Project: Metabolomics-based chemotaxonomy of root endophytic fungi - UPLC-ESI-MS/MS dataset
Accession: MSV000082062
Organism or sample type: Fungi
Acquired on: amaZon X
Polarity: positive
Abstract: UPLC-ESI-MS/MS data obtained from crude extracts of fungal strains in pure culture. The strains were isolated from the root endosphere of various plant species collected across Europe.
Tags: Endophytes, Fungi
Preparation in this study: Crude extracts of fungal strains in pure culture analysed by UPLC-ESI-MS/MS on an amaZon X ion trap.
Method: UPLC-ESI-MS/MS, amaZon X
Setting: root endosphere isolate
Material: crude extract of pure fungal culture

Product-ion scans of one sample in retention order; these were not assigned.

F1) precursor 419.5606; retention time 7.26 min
(224.234, 14)
(250.949, 17)
(279.084, 15)
(287.042, 13)
(309.070, 12)
(321.171, 24)
(335.129, 24)
(343.170, 12)
(349.026, 11)
(359.205, 19)
(360.122, 15)
(369.183, 16)
(373.249, 15)
(375.173, 19)
(383.205, 23)
(387.163, 33)
(388.183, 27)
(391.195, 27)
(400.097, 39)
(401.187, 100)
(402.156, 27)
(403.181, 67)

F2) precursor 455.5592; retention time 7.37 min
(213.086, 6)
(243.154, 7)
(255.082, 6)
(257.053, 7)
(297.110, 15)
(303.134, 6)
(313.184, 6)
(315.163, 6)
(321.126, 7)
(391.269, 6)
(393.232, 7)
(395.175, 6)
(401.212, 8)
(409.283, 11)
(411.186, 7)
(419.227, 24)
(420.277, 12)
(421.213, 15)
(436.216, 20)
(437.246, 100)
(438.228, 39)
(439.236, 42)

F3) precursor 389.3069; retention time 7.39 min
(175.178, 6)
(231.039, 9)
(247.100, 8)
(299.147, 7)
(301.105, 10)
(303.162, 7)
(305.124, 9)
(313.119, 6)
(317.134, 13)
(318.191, 5)
(319.159, 24)
(333.189, 6)
(347.191, 6)
(351.120, 9)
(353.158, 51)
(354.128, 11)
(355.167, 6)
(356.999, 6)
(369.165, 40)
(370.156, 17)
(371.196, 100)
(372.157, 8)

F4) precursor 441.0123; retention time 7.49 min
(229.141, 12)
(243.151, 10)
(263.091, 11)
(267.126, 15)
(281.147, 11)
(313.139, 10)
(323.115, 11)
(333.110, 11)
(347.156, 9)
(350.115, 9)
(353.190, 11)
(379.171, 16)
(387.230, 12)
(393.222, 13)
(397.282, 32)
(403.206, 13)
(405.248, 46)
(406.278, 10)
(421.240, 100)
(422.182, 38)
(423.214, 79)
(424.249, 19)

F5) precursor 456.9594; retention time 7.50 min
(213.095, 8)
(235.120, 7)
(241.077, 8)
(243.051, 8)
(261.177, 7)
(277.054, 6)
(297.172, 6)
(325.068, 10)
(369.171, 7)
(379.237, 11)
(385.186, 8)
(391.257, 6)
(403.251, 18)
(409.193, 10)
(419.182, 13)
(420.219, 10)
(421.249, 36)
(422.262, 8)
(437.228, 65)
(438.186, 25)
(439.229, 100)
(440.222, 24)

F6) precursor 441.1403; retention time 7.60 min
(171.094, 8)
(209.100, 9)
(227.063, 12)
(243.076, 9)
(245.182, 13)
(249.072, 9)
(251.100, 9)
(263.098, 13)
(265.139, 13)
(267.162, 23)
(285.122, 14)
(293.155, 15)
(307.109, 10)
(317.145, 8)
(387.200, 13)
(405.220, 38)
(406.183, 16)
(407.118, 8)
(421.232, 57)
(422.158, 9)
(423.284, 100)
(424.178, 19)

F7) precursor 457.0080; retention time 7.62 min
(241.164, 8)
(255.173, 6)
(279.074, 8)
(289.141, 7)
(297.124, 9)
(313.137, 6)
(339.155, 7)
(345.196, 6)
(349.160, 7)
(377.259, 8)
(385.225, 6)
(395.193, 8)
(401.263, 7)
(403.240, 18)
(419.204, 34)
(420.215, 12)
(421.248, 30)
(422.254, 7)
(437.259, 100)
(438.204, 36)
(439.226, 73)
(440.232, 13)

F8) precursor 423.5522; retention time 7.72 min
(211.113, 12)
(263.153, 8)
(265.109, 10)
(267.132, 15)
(281.096, 8)
(283.140, 13)
(289.123, 7)
(309.101, 7)
(319.129, 10)
(323.149, 10)
(335.120, 7)
(353.193, 18)
(369.198, 9)
(379.130, 7)
(387.191, 16)
(388.197, 14)
(389.233, 16)
(395.254, 11)
(404.186, 29)
(405.224, 100)
(406.227, 43)
(407.228, 39)

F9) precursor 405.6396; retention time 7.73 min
(263.065, 5)
(265.157, 5)
(279.110, 5)
(291.131, 6)
(301.118, 7)
(317.235, 6)
(319.122, 5)
(321.115, 7)
(323.182, 5)
(335.119, 7)
(337.150, 4)
(345.199, 5)
(359.133, 5)
(360.267, 3)
(361.139, 4)
(363.279, 6)
(369.140, 7)
(377.295, 6)
(386.158, 10)
(387.172, 100)
(388.165, 21)
(389.216, 26)

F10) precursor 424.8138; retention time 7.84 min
(209.037, 10)
(239.090, 18)
(255.101, 9)
(265.121, 13)
(267.101, 33)
(281.126, 13)
(283.139, 11)
(307.170, 11)
(319.195, 14)
(335.168, 17)
(353.142, 17)
(361.265, 13)
(371.235, 10)
(379.279, 17)
(387.209, 17)
(389.252, 47)
(390.297, 10)
(395.213, 10)
(405.219, 100)
(406.235, 35)
(407.221, 85)
(408.231, 21)

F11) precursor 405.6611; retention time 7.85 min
(235.078, 4)
(261.113, 3)
(265.113, 11)
(281.095, 5)
(299.131, 3)
(301.142, 4)
(307.144, 6)
(317.129, 7)
(318.161, 7)
(323.175, 5)
(335.088, 9)
(359.165, 4)
(369.171, 6)
(370.198, 3)
(377.280, 7)
(386.240, 9)
(387.168, 100)
(388.175, 25)
(389.157, 5)

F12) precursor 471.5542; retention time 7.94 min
(215.152, 7)
(251.069, 7)
(297.179, 9)
(323.131, 7)
(327.186, 7)
(329.134, 8)
(341.122, 7)
(369.142, 8)
(383.105, 8)
(390.272, 7)
(393.249, 8)
(401.119, 9)
(407.219, 8)
(409.174, 8)
(419.175, 7)
(426.257, 8)
(435.180, 30)
(436.269, 11)
(437.231, 10)
(453.211, 100)
(454.215, 22)
(455.262, 20)

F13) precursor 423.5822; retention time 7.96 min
(249.225, 9)
(259.114, 9)
(277.141, 12)
(281.044, 11)
(283.143, 18)
(291.149, 9)
(299.135, 10)
(307.179, 13)
(317.138, 10)
(325.166, 12)
(327.149, 19)
(335.125, 19)
(341.148, 21)
(353.161, 76)
(354.151, 18)
(365.273, 9)
(379.250, 11)
(381.213, 11)
(387.183, 23)
(404.188, 18)
(405.236, 100)
(406.174, 41)

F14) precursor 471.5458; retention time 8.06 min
(195.088, 15)
(231.093, 7)
(259.024, 12)
(269.056, 9)
(309.159, 8)
(365.222, 9)
(371.189, 6)
(373.150, 7)
(383.153, 7)
(401.136, 11)
(407.241, 7)
(408.211, 8)
(411.214, 6)
(417.110, 9)
(419.160, 7)
(427.240, 8)
(435.229, 39)
(437.243, 23)
(452.194, 23)
(453.208, 100)
(454.225, 42)
(455.237, 33)

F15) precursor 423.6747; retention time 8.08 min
(241.119, 9)
(265.038, 10)
(279.116, 12)
(281.092, 13)
(283.172, 10)
(293.132, 11)
(297.156, 18)
(299.183, 14)
(307.147, 8)
(317.131, 7)
(321.166, 8)
(335.168, 26)
(339.197, 7)
(353.153, 12)
(363.240, 11)
(387.240, 22)
(389.234, 8)
(395.223, 22)
(404.265, 14)
(405.244, 100)
(406.189, 70)
(407.244, 34)

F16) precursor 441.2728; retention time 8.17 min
(223.135, 16)
(225.126, 12)
(227.117, 15)
(243.135, 34)
(244.108, 13)
(247.153, 31)
(261.109, 16)
(265.114, 43)
(281.133, 14)
(283.120, 29)
(299.163, 15)
(317.133, 33)
(335.184, 37)
(369.215, 12)
(387.233, 55)
(388.229, 16)
(405.256, 100)
(406.285, 23)
(421.215, 42)
(422.256, 20)
(423.257, 95)
(424.229, 20)

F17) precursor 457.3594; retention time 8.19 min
(235.134, 4)
(241.138, 4)
(243.144, 4)
(269.087, 4)
(277.143, 5)
(287.075, 5)
(297.115, 6)
(313.163, 4)
(355.174, 5)
(357.191, 7)
(393.221, 5)
(411.223, 9)
(412.264, 6)
(419.184, 7)
(421.241, 24)
(422.207, 6)
(423.255, 13)
(437.227, 27)
(438.243, 12)
(439.232, 100)
(440.217, 30)
(441.286, 20)

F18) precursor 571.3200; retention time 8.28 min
(511.011, 28)
(512.009, 12)
(513.033, 4)
(538.975, 18)
(539.992, 7)
(541.015, 7)
(555.983, 100)
(556.969, 38)
(557.973, 7)

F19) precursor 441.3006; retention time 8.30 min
(225.080, 7)
(242.154, 7)
(243.122, 16)
(245.108, 8)
(255.167, 9)
(265.108, 8)
(281.060, 12)
(297.047, 7)
(299.165, 10)
(317.116, 7)
(341.185, 6)
(377.333, 7)
(387.255, 15)
(393.193, 7)
(403.268, 10)
(405.239, 34)
(406.246, 16)
(421.265, 30)
(422.287, 18)
(423.239, 100)
(424.235, 38)
(425.279, 7)

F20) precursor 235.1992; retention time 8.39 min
(105.063, 3)
(119.149, 4)
(131.058, 13)
(135.121, 5)
(144.050, 4)
(147.108, 20)
(149.098, 4)
(151.099, 4)
(157.077, 20)
(159.089, 75)
(161.023, 3)
(175.098, 29)
(176.076, 26)
(179.047, 4)
(185.064, 15)
(189.089, 50)
(191.119, 100)
(193.086, 9)
(203.067, 57)
(205.070, 4)
(207.077, 26)
(217.040, 16)

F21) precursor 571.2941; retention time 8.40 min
(511.008, 24)
(512.050, 9)
(513.075, 3)
(524.060, 3)
(538.998, 12)
(539.989, 6)
(540.968, 9)
(553.107, 4)
(555.064, 3)
(555.948, 100)
(556.952, 35)
(558.020, 14)

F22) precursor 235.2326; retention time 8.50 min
(119.123, 5)
(131.114, 14)
(135.028, 7)
(147.062, 20)
(157.114, 16)
(159.101, 100)
(161.040, 20)
(165.101, 7)
(175.067, 45)
(176.069, 14)
(179.141, 22)
(185.074, 12)
(189.094, 64)
(191.135, 92)
(193.107, 11)
(202.032, 8)
(203.050, 51)
(205.062, 43)
(206.049, 10)
(207.085, 27)
(215.084, 7)
(217.078, 28)

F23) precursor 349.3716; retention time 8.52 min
(135.125, 10)
(149.020, 16)
(177.182, 15)
(185.062, 12)
(187.085, 13)
(189.122, 15)
(191.113, 25)
(203.104, 22)
(211.087, 16)
(221.077, 40)
(223.056, 11)
(230.999, 11)
(235.059, 20)
(253.101, 14)
(267.108, 14)
(277.100, 13)
(295.137, 100)
(296.097, 16)
(313.177, 90)
(314.152, 16)
(331.195, 67)
(332.187, 13)

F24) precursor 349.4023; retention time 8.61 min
(123.144, 5)
(147.094, 4)
(149.092, 4)
(189.139, 11)
(201.147, 4)
(203.092, 8)
(213.161, 4)
(221.094, 11)
(231.052, 6)
(235.113, 7)
(253.160, 6)
(267.181, 6)
(275.151, 3)
(277.112, 10)
(285.140, 9)
(295.156, 30)
(313.107, 64)
(314.185, 8)
(316.019, 4)
(330.171, 6)
(331.190, 100)
(332.187, 11)

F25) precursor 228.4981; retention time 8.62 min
(109.021, 32)
(123.082, 46)
(150.992, 78)
(163.053, 74)
(186.897, 20)
(191.116, 82)
(204.959, 29)
(208.958, 12)
(210.209, 100)

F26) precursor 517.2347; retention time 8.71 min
(249.037, 17)
(271.150, 22)
(275.121, 17)
(303.073, 16)
(321.189, 19)
(357.151, 16)
(373.165, 18)
(391.080, 26)
(392.109, 21)
(393.122, 41)
(401.184, 18)
(420.243, 16)
(429.229, 18)
(433.068, 17)
(446.173, 22)
(447.173, 100)
(461.168, 18)
(463.157, 16)
(481.265, 17)
(498.147, 21)
(499.185, 93)
(500.250, 39)

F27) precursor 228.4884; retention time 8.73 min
(113.115, 39)
(158.113, 71)
(161.053, 55)
(166.933, 62)
(169.147, 44)
(182.959, 100)
(184.928, 35)
(185.182, 51)
(189.116, 53)
(208.866, 52)
(209.151, 45)

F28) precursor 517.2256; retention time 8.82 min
(249.129, 12)
(277.074, 12)
(331.109, 11)
(359.158, 12)
(373.279, 12)
(375.173, 19)
(391.144, 14)
(393.125, 44)
(419.293, 14)
(429.158, 19)
(431.222, 14)
(437.225, 20)
(446.217, 12)
(447.195, 55)
(448.197, 14)
(463.242, 13)
(471.181, 11)
(481.199, 24)
(497.206, 32)
(498.225, 44)
(499.217, 100)
(500.214, 30)

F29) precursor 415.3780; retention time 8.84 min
(119.084, 100)
(120.054, 7)
(126.976, 5)
(133.063, 18)
(145.017, 5)
(227.745, 5)
(247.012, 12)
(258.988, 15)
(276.930, 12)
(279.050, 4)
(295.052, 36)
(315.148, 5)
(343.209, 3)
(397.151, 11)
(398.110, 4)

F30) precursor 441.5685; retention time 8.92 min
(199.106, 21)
(205.105, 13)
(207.082, 17)
(209.170, 10)
(225.078, 33)
(227.125, 25)
(243.081, 22)
(247.123, 14)
(265.102, 20)
(283.135, 9)
(299.178, 9)
(315.257, 48)
(317.164, 16)
(335.167, 10)
(387.236, 48)
(388.250, 23)
(405.257, 57)
(406.240, 13)
(407.267, 8)
(423.245, 100)
(424.268, 24)
(425.240, 11)
